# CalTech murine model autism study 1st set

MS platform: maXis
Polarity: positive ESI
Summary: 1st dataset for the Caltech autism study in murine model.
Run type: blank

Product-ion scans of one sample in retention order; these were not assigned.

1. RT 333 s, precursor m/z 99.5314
<mz>87.004 97.030 96.008 98.019 88.008 97.009 90.950</mz>
<height>100 71 59 40 37 27 18</height>

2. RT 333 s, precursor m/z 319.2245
<mz>319.224 255.235 227.996 227.022 81.017 204.977 245.935 131.000 245.031 233.180 261.090 226.935 253.029 259.980 274.025 277.229 181.052 223.980 240.953 294.944 286.892 219.084 225.983 228.928 230.985 312.890 235.969 317.154</mz>
<height>100 4 4 4 4 4 3 3 3 3 3 3 3 3 3 3 3 3 2 2 2 2 2 2 2 2 2 2</height>

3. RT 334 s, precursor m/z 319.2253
<mz>319.223 244.948 278.978 255.232 205.008 116.111 167.916 206.975 226.921 195.016 222.906 196.976 317.192 259.022 227.040 284.942 300.949 226.972 166.989 298.064 115.076 212.949 253.195 317.377</mz>
<height>100 15 12 10 9 9 9 9 9 8 8 8 8 7 7 7 7 6 6 6 5 5 4 4</height>

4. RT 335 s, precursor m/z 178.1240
<mz>178.125 131.002 139.003 172.031 101.002 160.056 130.841 149.009 118.086</mz>
<height>100 34 13 12 10 10 7 7 4</height>

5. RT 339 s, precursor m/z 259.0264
<mz>223.048 184.987 131.001 259.025 203.001 186.984 224.055 195.991 222.194 227.159 167.022 184.933 223.995 149.011 162.035 199.002 201.045 163.981 239.221 78.955 155.993 160.989 166.975 175.071 225.019 168.974 185.034 222.834</mz>
<height>100 77 73 66 31 22 19 14 14 14 13 11 11 11 11 11 11 11 10 9 9 9 9 9 9 9 8 8</height>

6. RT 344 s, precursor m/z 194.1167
<mz>194.119 89.062 175.090 135.025 137.019 176.977 107.043 170.957 174.977 131.029 177.012 166.984 133.085 149.008 152.929</mz>
<height>100 9 8 7 7 7 6 6 6 6 5 5 5 4 4</height>

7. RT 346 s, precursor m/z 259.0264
<mz>223.052 259.024 184.986 176.974 203.001 196.967 131.002 224.060 228.111 257.103 189.129 149.015 179.145 229.942 184.116 140.997 181.082 234.015 224.025 249.936 186.103 205.000 167.024 256.992 222.132</mz>
<height>100 59 30 18 17 16 14 13 12 12 11 11 11 10 10 9 9 8 6 6 5 5 5 5 4</height>

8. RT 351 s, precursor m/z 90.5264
<mz>88.023 87.004 79.019 85.519 88.523</mz>
<height>100 31 12 12 9</height>

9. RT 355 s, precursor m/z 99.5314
<mz>96.010 87.005 97.027 95.007 90.009 90.948 97.004</mz>
<height>100 55 24 16 15 11 8</height>

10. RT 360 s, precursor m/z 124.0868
<mz>124.088 100.032 113.961 109.037 88.022 112.029</mz>
<height>100 13 13 12 12 8</height>

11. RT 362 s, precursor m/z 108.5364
<mz>96.009 98.013 87.006 95.010 86.005 78.001 96.025 105.015 100.011 81.999 77.000 104.020</mz>
<height>100 55 45 44 35 34 31 29 27 25 24 24</height>

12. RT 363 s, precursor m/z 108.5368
<mz>104.856 98.012 105.035 95.012 96.008 77.998 90.904 95.030 105.014 105.126</mz>
<height>100 92 83 78 72 67 61 58 56 31</height>

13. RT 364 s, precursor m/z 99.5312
<mz>88.023 87.005 96.010 97.011 88.004 97.030 77.999 82.015 96.948 78.972 96.988 96.888</mz>
<height>100 99 84 46 36 28 26 20 19 18 18 12</height>

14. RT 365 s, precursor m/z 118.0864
<mz>118.087 98.989</mz>
<height>100 7</height>

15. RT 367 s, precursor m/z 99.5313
<mz>96.011 87.005 97.026 97.010 90.951 88.025 92.950</mz>
<height>100 74 43 26 21 20 12</height>

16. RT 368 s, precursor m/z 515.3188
<mz>515.319 405.446 406.966 440.080 246.142 480.746 346.797 310.193 339.295 355.052 368.963 439.100 513.387 286.141 433.221 402.816 246.952 356.870 400.879 339.863 454.329 444.977 469.370 502.344 302.903 394.698 425.486 386.908</mz>
<height>100 15 13 13 12 11 11 11 11 11 11 11 11 10 10 10 9 9 9 8 8 7 7 7 7 7 7 7</height>

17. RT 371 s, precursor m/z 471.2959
<mz>471.292 339.171 418.852 350.190 273.962 313.207 404.816 222.945 300.995 420.998 173.097 176.976 209.819 448.734 410.233 184.860 184.996 342.851 421.387 446.941 185.044 282.241 330.869 382.185 417.248 309.732 429.792 227.126</mz>
<height>100 5 4 4 4 3 3 3 3 3 3 3 3 3 3 3 2 2 2 2 2 2 2 2 2 2 2 2</height>

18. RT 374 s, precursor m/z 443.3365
<mz>443.330 441.251 185.103 427.879 367.173 329.001 207.046 383.913 138.056 418.762 329.944 115.036 198.902 334.853 80.950 356.871 200.065 261.135 350.874 407.125 326.079 421.046 321.199 397.890 287.202 413.147 436.956 217.080</mz>
<height>100 13 11 10 9 9 8 8 7 7 7 7 6 6 6 6 5 5 5 5 5 5 4 4 4 4 4 3</height>

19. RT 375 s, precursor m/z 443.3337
<mz>443.336 441.253 337.203 365.894 422.730 251.987 253.989 395.793 112.038 305.909 425.314 338.209 339.013 252.914 386.882 115.035 383.176 119.089 252.010 405.072 224.919 292.031 388.870 194.885 353.055 370.928 409.251 260.829</mz>
<height>100 11 8 7 6 6 6 6 5 5 5 5 5 5 5 5 5 4 4 4 4 4 4 4 4 4 4 4</height>

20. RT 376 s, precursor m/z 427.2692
<mz>427.268 271.066 354.970 167.056 175.968 348.910 358.437 98.996 271.020 280.968 292.897 127.150 184.987 300.969 121.101 173.078 334.881 311.297 349.924 380.890 286.929 409.786 268.008 337.057 288.925 394.877 405.249 422.021</mz>
<height>100 14 13 12 11 11 11 10 10 10 10 9 9 9 9 9 8 8 8 8 8 7 6 6 6 6 6 6</height>

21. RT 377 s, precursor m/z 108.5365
<mz>98.014 96.010 95.031 86.001 105.034 95.016 104.015 87.003</mz>
<height>100 87 46 37 37 31 31 30</height>

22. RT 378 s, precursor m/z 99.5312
<mz>86.998 88.006 98.021 96.008 92.923 98.007</mz>
<height>100 92 71 63 54 54</height>

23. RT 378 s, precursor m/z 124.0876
<mz>124.087 109.032 100.036 99.948 88.024 79.054 102.991</mz>
<height>100 9 9 7 7 5 3</height>

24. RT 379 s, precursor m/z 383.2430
<mz>383.238 255.118 354.018 238.969 322.999 275.273 344.976 243.036 325.140 143.011 310.804 325.867 82.945 173.060 300.856 379.040 255.217 302.011</mz>
<height>100 9 8 7 7 6 6 6 6 5 5 5 4 4 4 4 3 3</height>

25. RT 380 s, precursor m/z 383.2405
<mz>383.243 292.911 224.208 247.921 130.934 275.011 164.992 351.348 167.023 167.056 261.858 321.239 354.965 185.109 191.135 222.983 165.055</mz>
<height>100 10 9 8 8 8 7 7 7 7 6 6 6 5 5 5 3</height>

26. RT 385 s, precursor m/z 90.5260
<mz>88.022 79.015</mz>
<height>100 8</height>

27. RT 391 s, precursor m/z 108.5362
<mz>98.014 96.006 86.987 95.028</mz>
<height>100 84 61 57</height>

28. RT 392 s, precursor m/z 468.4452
<mz>368.368 311.295 369.352 152.060 212.872 407.144 336.926 102.093 347.766 283.152 276.931 368.311 366.823 398.148 448.240 309.959 450.305 465.330 124.118 312.300 328.326 369.075 426.959 342.200</mz>
<height>100 51 51 49 46 41 39 38 38 35 32 32 31 31 28 27 27 27 26 26 24 24 24 23</height>

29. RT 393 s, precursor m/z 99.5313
<mz>97.010 96.010 97.030 95.993 88.005 87.005 88.024</mz>
<height>100 93 32 22 18 17 12</height>

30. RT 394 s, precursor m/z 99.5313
<mz>96.009 97.009 90.948 87.006 97.027 98.008 88.003 88.015</mz>
<height>100 86 78 76 44 41 36 36</height>

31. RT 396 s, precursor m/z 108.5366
<mz>87.004 86.006 96.007 105.031 107.020 106.021 98.013 95.989</mz>
<height>100 76 69 59 45 44 39 32</height>

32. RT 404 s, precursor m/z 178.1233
<mz>178.124 149.009 131.004 167.025 101.010 140.996 91.056 115.073</mz>
<height>100 17 16 13 10 8 8 5</height>

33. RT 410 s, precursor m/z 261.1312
<mz>261.128 253.144 168.969 179.901 238.137 149.005 166.905 169.051 177.013 80.946 217.995 132.992 191.976</mz>
<height>100 21 13 13 11 11 10 10 10 10 9 8 5</height>

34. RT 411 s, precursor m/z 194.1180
<mz>194.119 135.048 177.018 170.980 166.988 111.901 152.947 160.021 89.060 127.975 175.095 164.983 170.944 133.085</mz>
<height>100 17 14 10 9 7 7 7 7 7 6 6 6 5</height>

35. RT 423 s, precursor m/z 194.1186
<mz>194.119 135.046 115.957 147.957 88.950 152.991 152.089 160.041 170.960 175.007 191.029 82.945 141.971 174.948 139.040 157.011</mz>
<height>100 19 15 13 12 11 9 9 9 9 9 8 7 7 6 6</height>

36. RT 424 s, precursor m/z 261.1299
<mz>261.130 131.008 85.102 125.024 213.133 233.970 216.155 200.874 221.935</mz>
<height>100 9 8 6 6 6 5 4 4</height>

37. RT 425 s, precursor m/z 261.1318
<mz>261.130 120.059 184.986 215.051 225.024 199.998 204.995 168.977 204.008 142.947 125.034 183.952 227.050</mz>
<height>100 15 12 12 12 12 11 11 9 8 7 7 7</height>

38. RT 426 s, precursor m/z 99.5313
<mz>96.008 97.027 97.013 98.009 87.004 88.020 90.952</mz>
<height>100 56 52 29 27 24 13</height>

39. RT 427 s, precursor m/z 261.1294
<mz>141.009 250.144 140.930 216.129 194.020 244.179 259.115 205.005</mz>
<height>100 88 84 61 47 41 39 31</height>

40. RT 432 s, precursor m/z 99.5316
<mz>87.005 98.008 97.028 97.014 87.095</mz>
<height>100 37 35 28 25</height>

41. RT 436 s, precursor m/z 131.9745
<mz>111.020 93.021 112.017 121.958 99.014 131.973 108.915 97.027 98.018 106.013 90.947 113.957</mz>
<height>100 80 60 44 39 37 33 32 32 30 28 15</height>

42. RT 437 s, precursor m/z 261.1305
<mz>261.133 179.117 124.085 168.028 259.115 228.937 186.986 242.938 125.021 86.096 214.989 198.004 194.980 257.965 223.051</mz>
<height>100 15 13 13 10 9 9 9 8 8 8 7 7 7 5</height>

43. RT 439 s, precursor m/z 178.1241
<mz>178.122 131.002 149.019 166.977 153.930 119.052 135.960 118.089</mz>
<height>100 16 12 9 9 7 7 5</height>

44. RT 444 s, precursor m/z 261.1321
<mz>235.171 179.009 131.002 155.013 242.134 168.972 227.056 246.102 164.931 166.979 223.043 119.000</mz>
<height>100 93 90 83 83 76 76 76 69 66 66 59</height>

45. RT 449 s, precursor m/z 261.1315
<mz>261.132 218.968 245.114 168.978 186.989 173.995 204.027 200.996 207.262 130.999 203.108 243.113 223.051 177.018 226.835</mz>
<height>100 12 12 10 10 8 8 6 6 6 6 5 5 4 4</height>

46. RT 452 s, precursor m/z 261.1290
<mz>115.989 223.049 250.967 186.990 224.050 234.981 242.040 167.026 197.019 210.127 202.977 244.121 238.032 220.884 182.983</mz>
<height>100 94 91 88 88 85 85 79 76 73 67 64 61 58 55</height>

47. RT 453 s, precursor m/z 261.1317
<mz>261.130 259.107 185.992 238.052 130.995 176.964 131.971 223.045 242.191</mz>
<height>100 18 17 11 8 7 6 6 5</height>

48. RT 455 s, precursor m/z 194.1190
<mz>194.119 135.041 169.952 157.013 107.970</mz>
<height>100 12 11 9 9</height>

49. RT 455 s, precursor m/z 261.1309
<mz>261.132 164.921 210.102 233.067 186.990 201.087 223.048 244.125 222.065 220.106 116.966</mz>
<height>100 11 8 7 6 5 5 5 4 4 3</height>

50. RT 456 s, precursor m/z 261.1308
<mz>261.131 149.009 111.117 209.006 186.992 101.039 220.022 149.060 158.963 163.147 247.083 259.124 131.003 216.065</mz>
<height>100 11 10 10 9 7 7 7 7 7 7 6 5 4</height>

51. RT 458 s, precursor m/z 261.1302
<mz>261.130 131.001 159.100 168.981 191.097 192.118 259.124 179.002 167.020 206.026 256.055 195.017 177.007 161.078</mz>
<height>100 20 13 13 13 12 12 12 9 8 7 6 5 5</height>
